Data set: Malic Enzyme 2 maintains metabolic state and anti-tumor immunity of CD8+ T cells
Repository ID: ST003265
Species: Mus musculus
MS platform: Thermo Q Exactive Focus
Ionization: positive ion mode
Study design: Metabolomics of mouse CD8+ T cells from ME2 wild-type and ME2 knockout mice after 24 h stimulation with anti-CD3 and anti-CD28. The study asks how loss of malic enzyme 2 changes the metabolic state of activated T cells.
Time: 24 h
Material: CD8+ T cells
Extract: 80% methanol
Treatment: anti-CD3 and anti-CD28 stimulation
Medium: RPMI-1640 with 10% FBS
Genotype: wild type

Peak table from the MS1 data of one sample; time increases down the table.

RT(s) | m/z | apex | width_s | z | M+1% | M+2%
983 | 906.827 | 2.6e5 | 14 | 3 | 179 | -
983 | 909.243 | 2.5e5 | 5 | - | - | -
983 | 993.537 | 2.4e5 | 8 | - | - | -
983 | 907.412 | 2.3e5 | 12 | - | - | -
983 | 838.839 | 2.2e5 | 7 | - | - | -
983 | 986.540 | 2.2e5 | 14 | - | - | -
983 | 910.909 | 2.1e5 | 14 | - | - | -
983 | 989.176 | 2.0e5 | 9 | - | - | -
983 | 838.995 | 2.0e5 | 16 | - | - | -
983 | 837.073 | 1.9e5 | 15 | - | - | -
983 | 223.045 | 1.3e5 | 28 | - | - | -
983 | 906.578 | 1.2e5 | 7 | - | - | -
984 | 995.352 | 2.5e5 | 11 | - | - | -
984 | 777.712 | 2.3e5 | 10 | - | - | -
984 | 993.719 | 1.9e5 | 11 | - | - | -
984 | 904.912 | 1.9e5 | 8 | - | - | -
984 | 777.640 | 1.9e5 | 14 | - | - | -
984 | 993.445 | 1.8e5 | 13 | - | - | -
984 | 992.716 | 1.2e5 | 9 | - | - | -
984 | 780.635 | 1.1e5 | 5 | - | - | -
985 | 141.005 | 5.3e5 | 302 | - | - | -
985 | 177.958 | 2.7e5 | 96 | - | - | -
985 | 777.568 | 1.9e5 | 10 | - | - | -
985 | 198.905 | 1.8e5 | 81 | - | - | -
985 | 908.241 | 1.4e5 | 9 | - | - | -
985 | 990.720 | 1.3e5 | 11 | - | - | -
985 | 128.126 | 1.3e5 | 54 | - | - | -
985 | 840.069 | 1.1e5 | 12 | - | - | -
985 | 200.176 | 1.1e5 | 106 | - | - | -
986 | 133.134 | 1.6e6 | 18 | - | - | -
986 | 627.201 | 9.3e5 | 6 | 1 | 21 | -
986 | 237.979 | 2.2e5 | 97 | - | - | -
986 | 836.687 | 1.8e5 | 13 | - | - | -
986 | 912.406 | 1.5e5 | 16 | - | - | -
986 | 837.841 | 1.5e5 | 11 | - | - | -
986 | 159.169 | 1.4e5 | 157 | - | - | -
986 | 185.021 | 1.3e5 | 158 | - | - | -
987 | 96.957 | 2.8e5 | 95 | - | - | -
987 | 140.004 | 2.5e5 | 10 | - | - | -
987 | 988.538 | 2.0e5 | 8 | - | - | -
987 | 991.629 | 1.8e5 | 16 | - | - | -
987 | 986.995 | 1.8e5 | 7 | - | - | -
987 | 910.325 | 1.7e5 | 5 | - | - | -
987 | 649.183 | 1.6e5 | 5 | - | - | -
987 | 910.073 | 1.5e5 | 13 | 2 | 128 | -
987 | 176.924 | 1.2e5 | 76 | - | - | -
988 | 993.263 | 1.6e5 | 16 | - | - | -
989 | 986.447 | 1.9e5 | 10 | - | - | -
989 | 986.358 | 1.5e5 | 9 | - | - | -
990 | 904.495 | 2.9e5 | 16 | - | - | -
990 | 834.842 | 2.0e5 | 17 | - | - | -
990 | 909.907 | 1.9e5 | 9 | - | - | -
990 | 162.005 | 1.4e5 | 292 | - | - | -
990 | 838.454 | 1.2e5 | 8 | - | - | -
990 | 906.660 | 1.1e5 | 16 | - | - | -
991 | 127.123 | 1.4e6 | 74 | - | - | -
991 | 146.165 | 4.1e5 | 207 | - | - | -
991 | 986.722 | 2.6e5 | 15 | - | - | -
991 | 910.158 | 2.3e5 | 7 | - | - | -
991 | 988.811 | 1.4e5 | 5 | - | - | -
991 | 909.991 | 1.3e5 | 5 | - | - | -
991 | 179.994 | 1.3e5 | 88 | - | - | -
992 | 906.494 | 2.3e5 | 20 | - | - | -
992 | 906.076 | 1.5e5 | 21 | - | - | -
992 | 991.448 | 1.2e5 | 13 | - | - | -
992 | 195.968 | 3.1e5 | 102 | - | - | -
992 | 847.293 | 1.4e5 | 66 | - | - | -
993 | 156.077 | 6.8e5 | 121 | - | - | -
993 | 241.049 | 1.3e5 | 89 | - | - | -
994 | 836.764 | 2.3e5 | 10 | - | - | -
994 | 908.326 | 1.6e5 | 19 | - | - | -
994 | 904.161 | 1.4e5 | 12 | - | - | -
994 | 404.236 | 1.2e5 | 580 | - | - | -
995 | 906.578 | 1.7e5 | 12 | - | - | -
995 | 775.283 | 1.5e5 | 11 | - | - | -
995 | 236.945 | 1.5e5 | 108 | - | - | -
995 | 254.975 | 1.2e5 | 43 | - | - | -
996 | 158.165 | 1.5e6 | 225 | - | - | -
996 | 84.081 | 1.4e6 | 77 | - | - | -
996 | 838.301 | 2.8e5 | 5 | - | - | -
996 | 198.044 | 1.6e5 | 241 | - | - | -
997 | 908.160 | 1.6e5 | 11 | - | - | -
997 | 838.378 | 1.5e5 | 15 | - | - | -
998 | 988.720 | 2.1e5 | 6 | - | - | -
998 | 220.925 | 1.7e5 | 103 | - | - | -
998 | 835.304 | 1.5e5 | 4 | - | - | -
998 | 110.071 | 1.2e5 | 127 | - | - | -
999 | 187.945 | 2.6e5 | 319 | - | - | -
999 | 141.113 | 2.1e5 | 125 | - | - | -
999 | 775.426 | 2.0e5 | 5 | - | - | -
999 | 777.139 | 1.2e5 | 7 | - | - | -
999 | 989.540 | 1.2e5 | 6 | - | - | -
1000 | 986.995 | 1.7e5 | 16 | - | - | -
1001 | 359.124 | 2.0e5 | 98 | - | - | -
1001 | 234.181 | 1.5e5 | 177 | - | - | -
1002 | 990.719 | 1.3e5 | 6 | - | - | -
1002 | 992.807 | 1.2e5 | 14 | - | - | -
1003 | 240.990 | 1.5e5 | 85 | - | - | -
1003 | 835.228 | 2.2e5 | 16 | - | - | -
1003 | 119.118 | 1.2e5 | 84 | - | - | -
1003 | 774.274 | 1.1e5 | 8 | - | - | -
1004 | 834.919 | 3.1e5 | 24 | - | - | -
1004 | 159.016 | 2.6e5 | 292 | - | - | -
1004 | 230.186 | 1.8e5 | 33 | - | - | -
1005 | 904.496 | 3.3e5 | 25 | - | - | -
1005 | 835.074 | 2.9e5 | 15 | - | - | -
1005 | 986.722 | 2.5e5 | 24 | - | - | -
1005 | 906.076 | 1.3e5 | 15 | 3 | 203 | -
1006 | 775.497 | 1.6e5 | 6 | - | - | -
1007 | 986.631 | 3.6e5 | 15 | - | - | -
1007 | 986.449 | 1.8e5 | 26 | - | - | -
1007 | 904.829 | 1.8e5 | 32 | - | - | -
1007 | 907.991 | 1.3e5 | 14 | - | - | -
1008 | 904.579 | 2.4e5 | 22 | - | - | -
1008 | 988.903 | 1.3e5 | 8 | - | - | -
1009 | 118.086 | 9.4e5 | 595 | - | - | -
1009 | 986.540 | 3.2e5 | 14 | - | - | -
1009 | 904.746 | 2.8e5 | 17 | - | - | -
1009 | 835.151 | 2.1e5 | 10 | - | - | -
1009 | 906.244 | 1.9e5 | 15 | - | - | -
1009 | 838.302 | 1.7e5 | 5 | - | - | -
1009 | 838.224 | 1.3e5 | 6 | - | - | -
1010 | 906.328 | 3.0e5 | 17 | - | - | -
1011 | 986.904 | 2.4e5 | 29 | - | - | -
1011 | 140.004 | 2.2e5 | 12 | - | - | -
1011 | 836.456 | 1.5e5 | 27 | - | - | -
1012 | 834.996 | 2.6e5 | 11 | - | - | -
1012 | 986.813 | 2.1e5 | 15 | - | - | -
1012 | 904.245 | 2.1e5 | 12 | - | - | -
1012 | 112.087 | 2.1e5 | 25 | - | - | -
1012 | 775.354 | 1.8e5 | 23 | - | - | -
1012 | 836.610 | 1.8e5 | 25 | - | - | -
1013 | 98.975 | 2.2e6 | 184 | - | - | -
1013 | 904.329 | 2.6e5 | 14 | - | - | -
1013 | 906.160 | 2.2e5 | 15 | - | - | -
1013 | 834.765 | 2.0e5 | 12 | - | - | -
1013 | 908.243 | 1.9e5 | 27 | - | - | -
1013 | 988.448 | 2.5e5 | 4 | - | - | -
1013 | 836.688 | 2.2e5 | 10 | - | - | -
1013 | 906.578 | 1.8e5 | 14 | - | - | -
1013 | 904.913 | 1.4e5 | 13 | - | - | -
1013 | 835.383 | 1.2e5 | 9 | - | - | -
1014 | 170.092 | 2.3e5 | 127 | - | - | -
1015 | 908.160 | 1.8e5 | 12 | - | - | -
1015 | 988.630 | 1.7e5 | 20 | - | - | -
1016 | 904.663 | 2.3e5 | 10 | - | - | -
1016 | 906.744 | 1.4e5 | 13 | - | - | -
1016 | 141.998 | 1.2e5 | 114 | - | - | -
1016 | 906.661 | 1.2e5 | 19 | - | - | -
1017 | 857.371 | 2.0e5 | 5 | - | - | -
1017 | 908.076 | 1.7e5 | 14 | - | - | -
1017 | 955.075 | 1.6e5 | 5 | - | - | -
1017 | 952.521 | 1.4e5 | 8 | - | - | -
1017 | 775.427 | 1.4e5 | 11 | - | - | -
1018 | 217.054 | 1.8e5 | 14 | - | - | -
1018 | 257.924 | 1.6e5 | 162 | - | - | -
1018 | 952.633 | 1.6e5 | 7 | - | - | -
1018 | 231.065 | 1.4e5 | 13 | - | - | -
1019 | 177.061 | 8.0e5 | 15 | - | - | -
1019 | 297.020 | 1.8e5 | 8 | - | - | -
1019 | 988.811 | 1.7e5 | 22 | - | - | -
1019 | 835.305 | 1.3e5 | 13 | - | - | -
1019 | 908.408 | 1.1e5 | 5 | - | - | -
1020 | 115.087 | 1.9e6 | 15 | 1 | 5 | -
1020 | 155.079 | 7.4e5 | 13 | - | - | -
1020 | 904.412 | 2.8e5 | 14 | - | - | -
1020 | 253.047 | 1.2e5 | 13 | - | - | -
1021 | 70.065 | 6.1e5 | 19 | 1 | 12 | -
1022 | 834.765 | 1.7e5 | 9 | - | - | -
1022 | 836.533 | 1.7e5 | 9 | - | - | -
1023 | 116.986 | 6.3e5 | 442 | - | - | -
1023 | 775.498 | 1.5e5 | 9 | - | - | -
1023 | 140.005 | 1.3e5 | 7 | - | - | -
1024 | 142.134 | 1.2e6 | 60 | 1 | 8 | -
1024 | 281.939 | 1.3e5 | 83 | - | - | -
1026 | 178.951 | 8.0e5 | 216 | - | - | -
1027 | 200.932 | 5.6e5 | 184 | - | - | -
1028 | 775.425 | 1.3e5 | 14 | - | - | -
1029 | 140.005 | 1.5e5 | 13 | - | - | -
1031 | 275.935 | 1.6e5 | 186 | - | - | -
1032 | 906.410 | 1.1e5 | 7 | - | - | -
1033 | 282.973 | 4.2e5 | 201 | - | - | -
1033 | 222.914 | 1.9e5 | 55 | - | - | -
1034 | 203.150 | 1.5e6 | 14 | 1 | 8 | 6
1042 | 172.152 | 1.6e5 | 588 | - | - | -
1042 | 263.038 | 1.5e5 | 29 | - | - | -
1043 | 281.048 | 6.8e5 | 30 | - | - | -
1044 | 161.024 | 4.8e5 | 24 | - | - | -
1044 | 254.975 | 1.5e5 | 24 | - | - | -
1044 | 239.001 | 1.0e6 | 23 | - | - | -
1045 | 241.947 | 1.3e5 | 207 | - | - | -
1048 | 986.539 | 1.8e5 | 15 | - | - | -
1054 | 197.101 | 2.1e6 | 14 | - | - | -
1054 | 219.083 | 1.2e6 | 15 | 1 | 8 | -
1054 | 179.090 | 4.1e5 | 12 | - | - | -
1054 | 157.108 | 3.8e5 | 20 | - | - | -
1054 | 254.092 | 1.5e5 | 16 | - | - | -
1054 | 904.412 | 1.5e5 | 6 | - | - | -
1055 | 317.060 | 2.3e5 | 13 | - | - | -
1055 | 253.058 | 1.5e5 | 8 | - | - | -
